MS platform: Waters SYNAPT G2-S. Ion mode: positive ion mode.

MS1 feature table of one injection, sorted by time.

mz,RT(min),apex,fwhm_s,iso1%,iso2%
190.097,10.03,4.3e2,88,-,-
229.106,10.03,4.1e2,117,-,-
498.900,10.03,3.5e2,104,-,-
488.782,10.03,3.4e2,76,-,-
444.247,10.03,3.0e2,68,-,-
172.113,10.03,2.3e2,25,-,-
206.128,10.03,2.1e2,33,-,-
274.169,10.11,4.9e2,148,-,-
352.812,10.11,4.5e2,77,-,-
161.107,10.11,4.3e2,99,-,-
216.130,10.11,4.2e2,49,-,-
264.844,10.11,3.5e2,31,-,-
273.132,10.11,2.5e2,48,-,-
262.133,10.11,2.0e2,43,-,-
179.064,10.17,1.4e3,241,-,-
284.294,10.17,1.1e3,25,-,-
382.316,10.17,8.3e2,56,-,-
289.126,10.17,7.8e2,79,-,-
352.898,10.17,5.2e2,97,-,-
401.141,10.17,4.7e2,81,-,-
221.164,10.17,3.7e2,52,-,-
558.092,10.17,2.9e2,79,-,-
208.145,10.17,2.7e2,108,-,-
232.897,10.25,1.0e3,184,-,-
257.136,10.25,9.8e2,239,-,-
259.116,10.25,5.1e2,56,-,-
165.048,10.25,3.9e2,176,-,-
175.123,10.25,3.3e2,128,-,-
100.077,10.25,3.2e2,44,-,-
191.118,10.25,3.0e2,25,-,-
171.063,10.25,2.8e2,53,-,-
370.868,10.25,2.8e2,68,-,-
232.167,10.25,2.6e2,41,-,-
134.097,10.25,2.5e2,23,-,-
380.900,10.25,2.3e2,53,-,-
214.112,10.25,2.0e2,25,-,-
127.087,10.25,1.6e2,28,-,-
383.312,10.31,1.3e3,21,-,-
216.923,10.31,5.5e2,73,-,-
139.123,10.31,5.3e2,81,-,-
231.122,10.31,4.8e2,127,-,-
274.098,10.31,3.8e2,76,-,-
371.257,10.31,1.9e2,41,-,-
234.894,10.39,5.5e2,115,-,-
318.124,10.39,4.7e2,79,-,-
201.111,10.39,4.5e2,76,-,-
167.079,10.39,3.6e2,64,-,-
750.777,10.39,3.6e2,40,-,-
343.132,10.39,3.2e2,20,-,-
684.201,10.39,2.5e2,28,-,-
317.048,10.39,2.3e2,33,-,-
201.074,10.44,1.1e3,160,-,-
333.152,10.44,5.8e2,137,-,-
157.084,10.44,5.0e2,33,-,-
153.102,10.44,4.6e2,84,-,-
156.042,10.44,4.4e2,88,-,-
231.148,10.44,4.3e2,20,-,-
190.135,10.44,4.3e2,31,-,-
193.133,10.44,4.2e2,48,-,-
150.128,10.44,3.6e2,64,-,-
640.819,10.44,3.3e2,48,-,-
251.046,10.44,2.9e2,35,-,-
559.092,10.44,2.3e2,52,-,-
379.904,10.44,2.0e2,33,-,-
315.178,10.50,8.8e2,228,-,-
139.098,10.50,6.7e2,249,-,-
151.087,10.50,5.1e2,80,-,-
165.102,10.50,4.6e2,179,-,-
135.003,10.50,3.6e2,132,-,-
227.125,10.50,3.6e2,59,-,-
130.160,10.50,3.2e2,40,-,-
400.218,10.50,3.1e2,52,-,-
447.889,10.50,1.9e2,31,-,-
243.121,10.58,9.7e2,152,-,-
452.832,10.58,4.4e2,73,-,-
192.113,10.58,3.7e2,77,-,-
373.220,10.58,3.6e2,115,-,-
177.139,10.58,2.3e2,40,-,-
391.155,10.58,2.2e2,72,-,-
261.131,10.64,1.0e3,101,-,-
136.113,10.64,7.6e2,216,-,-
301.162,10.64,7.6e2,41,-,-
305.157,10.64,4.4e2,52,-,-
148.113,10.64,3.5e2,236,-,-
329.156,10.64,3.3e2,56,-,-
308.207,10.64,2.9e2,48,-,-
217.145,10.64,2.8e2,51,-,-
262.180,10.64,2.8e2,23,-,-
141.102,10.64,2.7e2,28,-,-
126.086,10.64,2.6e2,44,-,-
271.117,10.64,2.3e2,51,-,-
191.029,10.64,2.2e2,28,-,-
126.067,10.64,1.9e2,44,-,-
137.108,10.72,1.1e3,224,-,-
303.104,10.72,5.8e2,72,-,-
149.108,10.72,4.7e2,96,-,-
174.082,10.72,4.6e2,84,-,-
350.252,10.72,4.3e2,69,-,-
164.144,10.72,4.0e2,52,-,-
637.242,10.72,3.7e2,115,-,-
187.095,10.77,4.8e2,132,-,-
258.281,10.77,3.8e2,117,-,-
468.807,10.77,3.6e2,59,-,-
656.792,10.77,3.3e2,92,-,-
609.262,10.77,2.5e2,41,-,-
164.083,10.77,2.3e2,115,-,-
329.209,10.77,1.8e2,33,-,-
109.076,10.85,9.8e2,236,-,-
478.834,10.85,9.2e2,51,-,-
175.132,10.85,5.1e2,108,-,-
766.754,10.85,4.7e2,71,-,-
377.209,10.85,3.9e2,135,-,-
192.139,10.85,3.8e2,125,-,-
549.193,10.85,3.7e2,84,-,-
100.076,10.85,2.9e2,24,-,-
173.108,10.85,2.7e2,36,-,-
504.845,10.85,2.4e2,72,-,-
166.122,10.85,2.4e2,20,-,-
514.874,10.91,9.5e2,24,-,-
164.106,10.91,3.7e2,56,-,-
204.113,10.91,3.3e2,77,-,-
329.229,10.91,2.4e2,61,-,-
176.082,10.91,1.9e2,48,-,-
240.003,10.97,4.5e2,67,-,-
168.113,10.97,3.8e2,52,-,-
227.129,10.97,3.3e2,40,-,-
206.876,10.97,3.2e2,33,-,-
708.807,10.97,2.3e2,43,-,-
285.131,11.04,4.5e2,116,-,-
259.080,11.04,3.8e2,56,-,-
630.782,11.04,3.2e2,72,-,-
203.129,11.04,3.0e2,146,-,-
386.842,11.04,2.8e2,67,-,-
221.139,11.04,2.5e2,43,-,-
333.334,11.04,2.5e2,92,-,-
239.152,11.04,2.4e2,28,-,-
792.772,11.04,2.2e2,56,-,-
181.132,11.04,2.0e2,24,-,-
248.872,11.10,9.3e2,33,-,-
337.107,11.10,6.0e2,56,-,-
509.198,11.10,3.4e2,120,-,-
143.959,11.10,2.5e2,67,-,-
218.141,11.10,2.5e2,36,-,-
282.223,11.18,9.6e2,48,-,-
280.097,11.18,5.1e2,148,-,-
292.073,11.18,4.5e2,153,-,-
464.859,11.18,3.9e2,88,-,-
834.749,11.18,3.6e2,48,-,-
152.023,11.18,2.8e2,52,-,-
768.759,11.18,2.8e2,28,-,-
385.293,11.18,2.7e2,52,-,-
104.071,11.18,2.7e2,24,-,-
317.049,11.18,2.6e2,33,-,-
350.259,11.18,2.6e2,48,-,-
454.830,11.18,2.2e2,23,-,-
663.452,11.24,1.9e3,12,-,-
176.119,11.24,7.1e2,180,-,-
194.129,11.24,4.1e2,168,-,-
396.871,11.24,4.0e2,76,-,-
420.883,11.24,3.3e2,33,-,-
588.805,11.24,3.3e2,69,-,-
287.146,11.24,1.9e2,31,-,-
677.439,11.32,9.6e2,20,-,-
175.134,11.32,5.5e2,44,-,-
167.118,11.32,4.2e2,179,-,-
380.899,11.32,3.3e2,56,-,-
682.807,11.32,2.7e2,41,-,-
417.117,11.32,2.3e2,41,-,-
617.248,11.32,2.2e2,33,-,-
714.747,11.37,4.0e2,63,-,-
182.128,11.37,2.4e2,36,-,-
685.199,11.37,2.1e2,44,-,-
705.132,11.37,2.1e2,35,-,-
219.125,11.37,2.1e2,43,-,-
200.145,11.37,1.8e2,20,-,-
178.135,11.43,4.0e2,67,-,-
549.196,11.43,3.2e2,84,-,-
786.824,11.43,2.7e2,67,-,-
817.670,11.43,2.7e2,77,-,-
604.780,11.43,2.4e2,49,-,-
401.141,11.43,2.2e2,16,-,-
653.278,11.43,2.1e2,24,-,-
134.097,11.51,4.2e2,100,-,-
350.268,11.51,2.9e2,39,-,-
824.715,11.51,2.8e2,24,-,-
366.242,11.51,2.6e2,56,-,-
546.817,11.57,5.2e2,23,-,-
782.733,11.57,3.9e2,56,-,-
469.327,11.57,3.9e2,20,-,-
205.132,11.57,2.7e2,33,-,-
558.095,11.57,2.5e2,16,-,-
378.123,11.57,2.4e2,23,-,-
395.242,11.57,2.3e2,36,-,-
199.096,11.57,1.8e2,28,-,-
779.148,11.65,8.6e2,23,-,-
389.093,11.65,5.5e2,39,-,-
760.213,11.65,3.7e2,24,-,-
190.096,11.65,3.5e2,67,-,-
740.751,11.65,2.6e2,36,-,-
536.165,11.65,2.6e2,20,-,-
